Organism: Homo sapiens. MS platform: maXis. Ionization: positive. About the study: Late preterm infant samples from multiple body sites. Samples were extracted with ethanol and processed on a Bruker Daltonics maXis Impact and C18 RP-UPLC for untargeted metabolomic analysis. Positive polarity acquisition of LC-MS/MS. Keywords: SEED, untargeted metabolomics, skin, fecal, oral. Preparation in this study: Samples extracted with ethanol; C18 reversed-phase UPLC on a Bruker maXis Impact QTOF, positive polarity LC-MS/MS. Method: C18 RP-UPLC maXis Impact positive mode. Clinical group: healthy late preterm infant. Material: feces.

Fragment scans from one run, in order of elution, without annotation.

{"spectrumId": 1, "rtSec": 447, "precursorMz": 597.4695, "mz": [71.0881, 85.1035, 87.0470, 89.0622, 99.1182, 113.1350, 117.0928, 127.1505, 131.0728, 133.0884, 134.0916, 177.1152, 178.1183, 183.2141, 221.1423, 271.2690, 315.2949, 318.2114, 340.2257, 362.2391, 384.2521, 415.2628], "intensity": [67, 140, 36, 604, 51, 50, 55, 66, 35, 999, 74, 376, 40, 104, 66, 39, 36, 51, 42, 49, 41, 44]}

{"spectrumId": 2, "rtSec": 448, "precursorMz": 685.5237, "mz": [71.0890, 85.1035, 87.0465, 89.0621, 99.1195, 113.1351, 117.0937, 127.1511, 133.0883, 134.0917, 175.0995, 177.1152, 178.1168, 183.2142, 221.1428, 227.2416, 271.2686, 315.2963, 362.2380, 362.7406, 384.2527, 472.3073], "intensity": [53, 138, 69, 575, 41, 81, 115, 71, 999, 77, 49, 478, 47, 170, 87, 62, 45, 55, 61, 39, 45, 40]}

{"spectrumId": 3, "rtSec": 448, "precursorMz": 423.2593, "mz": [134.9868, 152.9977, 162.9822, 180.9931, 181.9967, 199.0040, 237.0571], "intensity": [103, 420, 331, 999, 43, 160, 48]}

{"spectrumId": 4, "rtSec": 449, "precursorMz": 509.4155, "mz": [71.0886, 85.1039, 89.0622, 90.0660, 99.1200, 111.1193, 113.1356, 117.0925, 127.1511, 133.0887, 134.0923, 177.1154, 178.1194, 180.9940, 183.2143, 239.1543, 274.1849, 283.1828, 296.1985, 296.7007, 297.2007, 327.2071], "intensity": [99, 157, 716, 35, 36, 41, 45, 40, 55, 785, 54, 283, 34, 54, 56, 41, 73, 57, 999, 296, 54, 83]}

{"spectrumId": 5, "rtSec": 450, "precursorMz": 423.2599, "mz": [134.9872, 152.9980, 162.9825, 180.9934, 181.9967, 199.0043, 237.0572], "intensity": [120, 459, 355, 999, 45, 149, 44]}

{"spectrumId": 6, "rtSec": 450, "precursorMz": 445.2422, "mz": [179.0714, 315.1037, 389.1792, 443.3443, 445.2425], "intensity": [33, 33, 47, 999, 107]}

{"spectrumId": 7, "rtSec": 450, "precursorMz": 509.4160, "mz": [71.0890, 85.1038, 89.0624, 90.0659, 113.1353, 117.0945, 127.1506, 133.0886, 134.0925, 141.1665, 177.1156, 178.1180, 183.2146, 221.1417, 239.1529, 274.1877, 283.1817, 296.1992, 296.7009, 297.2017, 327.2065, 441.1642], "intensity": [109, 217, 956, 56, 45, 48, 53, 999, 71, 41, 333, 53, 78, 46, 63, 87, 66, 942, 271, 104, 67, 40]}

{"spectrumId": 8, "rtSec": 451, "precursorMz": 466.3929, "mz": [71.0881, 85.1040, 89.0621, 90.0673, 99.1200, 113.1349, 133.0886, 134.0918, 151.1010, 152.9976, 161.0683, 162.9826, 177.1150, 180.9931, 183.2153, 195.1256, 199.0044, 237.0568, 239.1527, 252.1725, 283.1823, 321.1274], "intensity": [147, 220, 999, 52, 42, 43, 889, 62, 45, 142, 118, 155, 278, 737, 78, 51, 160, 73, 72, 372, 155, 44]}

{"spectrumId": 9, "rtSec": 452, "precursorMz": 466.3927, "mz": [71.0890, 85.1041, 89.0621, 90.0653, 97.1020, 111.1201, 113.1352, 127.1505, 133.0880, 134.0927, 152.9966, 161.0695, 162.9822, 177.1153, 180.9928, 183.2133, 195.1268, 199.0031, 237.0581, 239.1509, 252.1711, 283.1810], "intensity": [136, 231, 999, 51, 47, 44, 55, 48, 958, 55, 92, 79, 85, 343, 454, 59, 50, 111, 86, 65, 252, 128]}

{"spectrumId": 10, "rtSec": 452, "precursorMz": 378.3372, "mz": [71.0891, 83.0855, 85.1041, 89.0620, 90.0654, 99.1216, 105.0718, 107.0729, 119.0881, 127.1512, 131.0871, 133.0882, 134.0930, 139.0561, 151.0995, 173.1389, 177.1151, 195.1262, 196.1304, 230.1608], "intensity": [266, 31, 319, 999, 32, 36, 37, 63, 42, 30, 34, 677, 68, 30, 190, 37, 144, 460, 51, 36]}

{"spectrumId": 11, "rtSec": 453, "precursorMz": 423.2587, "mz": [89.0620, 134.9865, 152.9976, 162.9818, 180.9928, 181.9962, 199.0037, 237.0561], "intensity": [37, 109, 487, 343, 999, 41, 165, 41]}

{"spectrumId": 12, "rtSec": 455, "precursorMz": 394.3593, "mz": [83.0884, 85.1050, 89.0618, 99.1202, 133.0885, 151.0992, 159.1186, 177.1129, 183.2119, 195.1251, 197.1342, 230.1596, 252.1752, 377.3330], "intensity": [61, 164, 999, 59, 679, 298, 116, 84, 73, 747, 62, 70, 57, 88]}

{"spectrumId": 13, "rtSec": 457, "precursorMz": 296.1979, "mz": [100.9924, 119.0026, 137.0150, 139.0555, 145.0203, 148.0588, 161.0672, 163.0303, 181.0407, 183.0807, 189.0467, 205.0948, 207.0574, 215.0252, 225.0660, 233.0747, 234.0758, 251.0836, 252.0889, 274.1839, 277.1006, 296.1974], "intensity": [49, 55, 76, 87, 93, 99, 281, 210, 169, 260, 150, 316, 403, 67, 69, 369, 99, 546, 67, 88, 376, 999]}

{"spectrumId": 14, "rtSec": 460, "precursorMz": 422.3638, "mz": [71.0880, 85.1041, 89.0619, 133.0877, 134.9864, 152.9972, 162.9812, 177.1143, 180.9928, 181.9959, 199.0026, 237.0560, 239.1541], "intensity": [33, 64, 427, 276, 92, 513, 354, 100, 999, 39, 163, 37, 96]}

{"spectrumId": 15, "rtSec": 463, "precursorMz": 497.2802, "mz": [71.0890, 89.0622, 127.1511, 133.0895, 293.1419, 295.1502, 367.0638, 367.1443, 367.2152, 368.1443, 385.1552, 386.1537, 395.2077, 396.2167, 423.2105, 441.2188, 442.2196, 443.3358, 459.3071, 494.8137, 495.3281, 497.2802], "intensity": [7, 27, 10, 21, 18, 13, 7, 23, 22, 10, 12, 6, 31, 8, 9, 131, 22, 10, 11, 7, 7, 999]}

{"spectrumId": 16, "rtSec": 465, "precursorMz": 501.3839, "mz": [133.0858, 441.3313, 498.2792, 499.2962, 499.3805, 501.3842], "intensity": [6, 11, 29, 16, 117, 999]}

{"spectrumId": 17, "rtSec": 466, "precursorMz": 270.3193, "mz": [71.0890, 85.1034, 140.0433, 207.0570, 270.3188], "intensity": [103, 68, 54, 46, 999]}

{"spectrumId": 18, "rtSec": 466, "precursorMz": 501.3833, "mz": [443.3438, 498.2807, 499.3815, 501.3837], "intensity": [6, 10, 118, 999]}

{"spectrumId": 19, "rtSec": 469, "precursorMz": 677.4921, "mz": [133.0868, 337.1091, 338.1136, 365.1407, 366.1460, 675.4145, 675.4685, 677.4903], "intensity": [8, 83, 15, 173, 32, 6, 7, 999]}

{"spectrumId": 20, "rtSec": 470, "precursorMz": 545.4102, "mz": [89.0612, 133.0871, 177.1149, 337.1101, 543.4002, 545.4103], "intensity": [10, 16, 7, 21, 11, 999]}

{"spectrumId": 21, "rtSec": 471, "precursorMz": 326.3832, "mz": [184.2080, 186.2243, 187.2277, 326.3828], "intensity": [19, 214, 29, 999]}

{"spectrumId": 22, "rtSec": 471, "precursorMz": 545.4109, "mz": [89.0618, 133.0879, 177.1136, 337.1086, 543.3921, 545.4102], "intensity": [12, 15, 8, 22, 9, 999]}

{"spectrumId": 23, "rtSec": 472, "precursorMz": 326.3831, "mz": [184.2072, 186.2242, 187.2261, 326.3828], "intensity": [18, 229, 22, 999]}

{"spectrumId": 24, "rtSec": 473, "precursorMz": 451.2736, "mz": [89.0636, 133.0867, 147.1196, 151.1001, 163.1519, 177.1182, 205.1612, 229.1635, 233.1558, 395.2134, 396.2201, 435.3303, 435.3734, 449.2685, 451.2744], "intensity": [33, 67, 19, 22, 15, 27, 35, 17, 25, 108, 22, 30, 18, 21, 999]}

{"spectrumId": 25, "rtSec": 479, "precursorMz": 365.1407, "mz": [105.0338, 135.1189, 243.1031, 365.1407], "intensity": [40, 39, 70, 999]}

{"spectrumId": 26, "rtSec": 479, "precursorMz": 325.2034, "mz": [186.2246, 269.1398, 325.2036], "intensity": [446, 94, 999]}

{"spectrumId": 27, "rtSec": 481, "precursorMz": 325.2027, "mz": [186.2230, 215.0284, 269.1375, 325.2023], "intensity": [416, 143, 225, 999]}

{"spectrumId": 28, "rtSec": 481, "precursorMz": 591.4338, "mz": [411.3675, 412.3704, 413.3759, 589.4364], "intensity": [817, 233, 37, 999]}

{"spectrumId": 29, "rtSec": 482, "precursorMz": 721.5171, "mz": [133.0886, 175.0780, 177.1153, 184.0758, 283.2768, 307.2675, 337.1083, 718.4660, 718.9519, 719.3817, 719.4479, 721.5155], "intensity": [36, 17, 21, 16, 13, 49, 14, 34, 13, 16, 53, 999]}

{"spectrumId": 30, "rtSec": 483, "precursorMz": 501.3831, "mz": [498.3699, 499.3820, 501.3832], "intensity": [21, 534, 999]}

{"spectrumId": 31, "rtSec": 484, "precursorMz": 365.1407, "mz": [105.0331, 243.1004, 365.1404], "intensity": [54, 69, 999]}

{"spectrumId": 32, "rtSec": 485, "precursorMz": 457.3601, "mz": [109.1044, 121.1012, 135.1224, 147.1181, 149.1344, 161.1342, 173.1333, 175.1471, 187.1501, 189.1638, 193.1608, 215.1468, 403.3389, 421.3522, 422.3543, 437.3452, 438.3587, 439.3611, 440.3654, 441.3717, 455.3556, 457.3563], "intensity": [16, 22, 15, 27, 22, 14, 17, 27, 38, 30, 16, 20, 28, 200, 58, 38, 18, 66, 16, 16, 303, 999]}

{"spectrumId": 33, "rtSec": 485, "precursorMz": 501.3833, "mz": [498.2798, 498.3694, 499.3812, 501.3828], "intensity": [69, 24, 681, 999]}

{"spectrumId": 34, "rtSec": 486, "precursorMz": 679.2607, "mz": [337.1089, 338.1130, 365.1407, 366.1442, 367.1497, 677.4896], "intensity": [496, 102, 999, 216, 30, 363]}

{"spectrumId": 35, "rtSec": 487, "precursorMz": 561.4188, "mz": [87.0447, 99.0850, 115.0767, 117.0932, 149.0619, 157.1232, 175.1357, 176.1381, 307.2675, 325.1983, 558.4082, 559.3893], "intensity": [34, 77, 32, 110, 31, 49, 40, 36, 48, 62, 36, 999]}

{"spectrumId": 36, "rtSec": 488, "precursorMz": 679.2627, "mz": [337.1081, 338.1108, 365.1400, 366.1433, 677.2458, 677.4851], "intensity": [425, 76, 999, 237, 33, 92]}

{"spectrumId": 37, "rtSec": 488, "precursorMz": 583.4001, "mz": [89.0613, 117.0936, 133.0869, 175.1353, 177.1125, 267.1595, 313.2372, 371.2449, 389.2443, 432.2699, 558.0210, 559.0338, 580.3976, 580.8941, 581.2959, 581.4108, 583.4009], "intensity": [16, 39, 14, 11, 12, 25, 10, 13, 11, 12, 17, 13, 18, 15, 12, 16, 999]}

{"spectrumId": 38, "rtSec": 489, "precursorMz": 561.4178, "mz": [59.0519, 87.0479, 89.0628, 99.0817, 108.0844, 115.0728, 117.0922, 157.1234, 175.1337, 233.1781, 261.1148, 307.2668, 325.1936, 559.3876], "intensity": [44, 171, 43, 128, 66, 89, 341, 143, 192, 70, 78, 45, 51, 999]}

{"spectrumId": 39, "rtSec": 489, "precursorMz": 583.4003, "mz": [83.0879, 89.0603, 117.0910, 133.0901, 134.0912, 175.1326, 177.1140, 255.1566, 267.1615, 337.1127, 371.2305, 389.2589, 432.2739, 447.2983, 505.3402, 558.0288, 563.3834, 580.3904, 580.9000, 581.3012, 581.3960, 583.4022], "intensity": [10, 11, 24, 16, 11, 18, 12, 12, 13, 10, 11, 14, 10, 10, 15, 31, 13, 24, 18, 10, 16, 999]}

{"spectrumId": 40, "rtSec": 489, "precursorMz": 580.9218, "mz": [117.0935, 133.0874, 157.1199, 175.1361, 255.1588, 267.1607, 365.1409, 429.2926, 447.2949, 505.3360, 563.3916, 577.4011, 577.8839, 578.3663, 579.3527], "intensity": [831, 794, 340, 999, 340, 323, 319, 315, 721, 487, 418, 532, 524, 635, 446]}

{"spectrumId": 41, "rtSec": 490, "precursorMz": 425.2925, "mz": [105.0341, 109.1034, 121.1007, 134.9877, 152.9975, 162.9799, 180.9923, 199.0057, 425.2935], "intensity": [29, 26, 26, 37, 123, 72, 249, 27, 999]}

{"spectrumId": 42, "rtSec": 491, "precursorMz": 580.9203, "mz": [117.0933, 175.1347, 233.1750, 255.1614, 267.1623, 337.1105, 389.2512, 505.3415, 506.3470, 577.3809, 577.8884, 578.3989, 579.3525], "intensity": [999, 787, 826, 430, 519, 815, 430, 446, 435, 631, 916, 831, 687]}

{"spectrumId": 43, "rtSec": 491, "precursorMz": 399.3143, "mz": [116.9726, 171.1389, 247.9371, 397.2953, 399.3121], "intensity": [54, 140, 61, 77, 999]}

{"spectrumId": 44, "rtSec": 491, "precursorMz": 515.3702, "mz": [175.1073, 363.1743, 371.2632, 397.2798, 398.2740, 415.2847, 439.2943, 455.3183, 512.3455, 512.3748, 513.3660, 515.3721], "intensity": [32, 31, 32, 164, 51, 51, 34, 75, 50, 49, 287, 999]}

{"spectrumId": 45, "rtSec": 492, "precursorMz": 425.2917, "mz": [133.1031, 134.9856, 141.0217, 147.1211, 149.1361, 152.9968, 162.9793, 180.9925, 199.0021, 425.2927], "intensity": [20, 22, 20, 22, 26, 99, 68, 166, 41, 999]}

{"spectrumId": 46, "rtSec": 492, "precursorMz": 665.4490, "mz": [133.0876, 251.0598, 283.2669, 325.2012, 365.1410, 367.1197, 383.2825, 445.3194, 446.3210, 507.2713, 525.2888, 662.4916, 663.3954, 663.4681, 663.9000, 665.4451], "intensity": [32, 31, 26, 77, 185, 86, 32, 291, 78, 51, 113, 30, 304, 232, 114, 999]}

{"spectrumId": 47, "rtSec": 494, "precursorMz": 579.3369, "mz": [152.9962, 162.9806, 180.9915, 199.0024, 216.9916, 219.0069, 235.0022, 237.0546, 244.9870, 262.9979, 264.0014, 281.0076, 291.0664, 293.1183, 319.0612, 375.1249, 393.1349, 449.1994], "intensity": [63, 75, 444, 75, 67, 74, 330, 77, 189, 999, 80, 41, 38, 33, 129, 53, 44, 74]}

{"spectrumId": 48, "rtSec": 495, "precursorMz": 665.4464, "mz": [109.1017, 149.0633, 262.9932, 315.1023, 325.2042, 349.0754, 365.1382, 367.1139, 383.2829, 445.3166, 446.3180, 525.2864, 579.2344, 601.3246, 662.4509, 663.2826, 663.3969, 663.4675, 663.8975, 665.4454], "intensity": [27, 25, 32, 39, 67, 34, 95, 85, 29, 248, 56, 91, 29, 79, 37, 48, 251, 186, 108, 999]}

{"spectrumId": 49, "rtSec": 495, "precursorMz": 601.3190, "mz": [159.0199, 177.0310, 179.0697, 180.0733, 197.0810, 259.0369, 260.0402, 315.1004, 316.1035, 371.1257, 443.1848, 445.1989, 471.1807, 472.1839, 499.2496, 500.2536, 501.2650, 527.2450, 528.2478, 545.2552, 546.2596, 601.3191], "intensity": [13, 29, 117, 14, 13, 150, 13, 367, 48, 13, 34, 17, 87, 19, 107, 26, 48, 150, 40, 163, 45, 999]}

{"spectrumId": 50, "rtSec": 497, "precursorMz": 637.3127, "mz": [147.1180, 239.0500, 325.2012, 337.0273, 393.0903, 394.0916, 469.1192, 525.1863, 526.1898, 581.2490, 582.2532, 583.2545, 637.3135], "intensity": [51, 37, 38, 206, 300, 43, 41, 292, 89, 999, 340, 56, 433]}

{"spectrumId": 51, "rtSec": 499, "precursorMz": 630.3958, "mz": [89.0634, 125.0026, 133.0848, 169.0267, 177.1129, 323.0890, 326.2055, 368.1223, 401.2906, 411.1414, 419.2299, 445.3188, 455.1746, 477.2191, 489.3504, 490.3459, 507.2803, 551.2982, 627.3360, 627.4522, 628.4445, 630.3920], "intensity": [41, 44, 56, 64, 43, 94, 35, 34, 82, 54, 39, 129, 51, 38, 45, 38, 39, 47, 35, 78, 43, 999]}

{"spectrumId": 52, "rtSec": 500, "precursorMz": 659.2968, "mz": [85.1046, 89.0609, 124.9982, 133.0869, 169.0276, 583.2560, 643.4644, 656.3882, 657.4636, 659.2966], "intensity": [22, 32, 28, 28, 31, 26, 30, 23, 162, 999]}

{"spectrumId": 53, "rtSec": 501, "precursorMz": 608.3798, "mz": [85.1021, 89.0624, 117.0926, 125.0017, 133.0875, 169.0304, 175.1359, 177.1161, 215.1268, 283.2661, 323.0897, 357.2627, 367.1169, 401.2914, 445.3157, 489.3431, 507.2755, 551.3121, 559.3857, 587.2468, 605.3296, 608.3795], "intensity": [37, 45, 105, 54, 52, 43, 38, 36, 44, 52, 87, 61, 83, 127, 89, 72, 38, 40, 42, 43, 43, 999]}

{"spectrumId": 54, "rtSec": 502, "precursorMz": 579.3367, "mz": [152.9978, 162.9803, 180.9915, 199.0016, 216.9918, 219.0086, 235.0027, 237.0548, 244.9885, 262.9975, 264.0034, 281.0084, 319.0605, 337.1078, 357.2639, 358.2716, 393.1357, 437.2328, 449.1931, 576.3500, 576.8856, 577.3906], "intensity": [60, 94, 412, 99, 82, 74, 410, 90, 233, 999, 114, 59, 133, 56, 275, 87, 73, 282, 67, 84, 58, 671]}

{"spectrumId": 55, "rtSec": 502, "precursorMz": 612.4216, "mz": [89.0608, 117.0920, 125.0019, 175.1351, 180.9905, 209.0576, 265.1207, 283.2665, 313.2021, 315.0991, 317.1759, 331.0966, 367.1167, 417.2454, 447.3053, 608.8823, 609.3428, 609.3914, 609.9028, 610.3421, 610.4094, 612.4213], "intensity": [17, 25, 22, 13, 29, 24, 24, 41, 13, 27, 13, 12, 14, 15, 15, 42, 76, 76, 22, 30, 22, 999]}

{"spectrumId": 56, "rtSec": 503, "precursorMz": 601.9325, "mz": [117.0924, 125.0011, 133.0871, 175.1347, 179.0699, 233.1768, 259.0380, 313.2015, 315.0998, 331.2124, 365.1414, 389.2549, 471.1822, 499.2486, 500.2500, 501.2602, 505.3403, 527.2467, 528.2490, 545.2592, 563.3837, 599.3781], "intensity": [350, 166, 114, 190, 337, 130, 503, 142, 999, 147, 155, 178, 194, 322, 149, 142, 142, 380, 118, 331, 138, 155]}

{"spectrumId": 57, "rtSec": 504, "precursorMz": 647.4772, "mz": [89.0616, 133.0876, 144.0791, 177.1145, 337.1079, 338.1089, 644.3962, 645.4085, 647.4774], "intensity": [39, 34, 35, 36, 683, 58, 44, 22, 999]}

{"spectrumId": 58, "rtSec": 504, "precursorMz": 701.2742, "mz": [125.0012, 133.0884, 141.1639, 155.1073, 177.1143, 184.0735, 357.0611, 547.3339, 659.2956, 660.3086, 663.8931, 687.4926, 697.4462, 697.9380, 698.4493, 699.4659, 701.2736], "intensity": [24, 38, 22, 18, 22, 27, 18, 30, 63, 21, 19, 62, 27, 35, 35, 71, 999]}

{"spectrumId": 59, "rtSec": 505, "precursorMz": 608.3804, "mz": [85.1034, 117.0924, 125.0021, 133.0861, 169.0276, 323.0900, 355.0728, 367.1178, 383.2790, 411.1448, 445.3145, 455.1739, 489.3445, 499.1986, 515.3585, 533.3696, 577.3944, 587.2469, 603.4158, 605.4547, 606.4036, 608.3776], "intensity": [44, 46, 68, 108, 52, 51, 61, 68, 40, 60, 71, 66, 123, 77, 43, 57, 56, 48, 69, 161, 527, 999]}

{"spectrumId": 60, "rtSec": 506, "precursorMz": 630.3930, "mz": [125.0019, 133.0877, 169.0303, 323.0898, 367.1180, 401.2885, 411.1448, 445.3200, 455.1696, 471.3398, 489.3442, 499.2006, 533.3684, 551.3021, 559.3828, 577.4009, 597.3464, 621.4175, 627.4261, 628.3104, 628.4171, 630.3936], "intensity": [32, 52, 43, 32, 96, 40, 76, 52, 46, 50, 101, 44, 93, 40, 35, 72, 33, 44, 88, 35, 935, 999]}
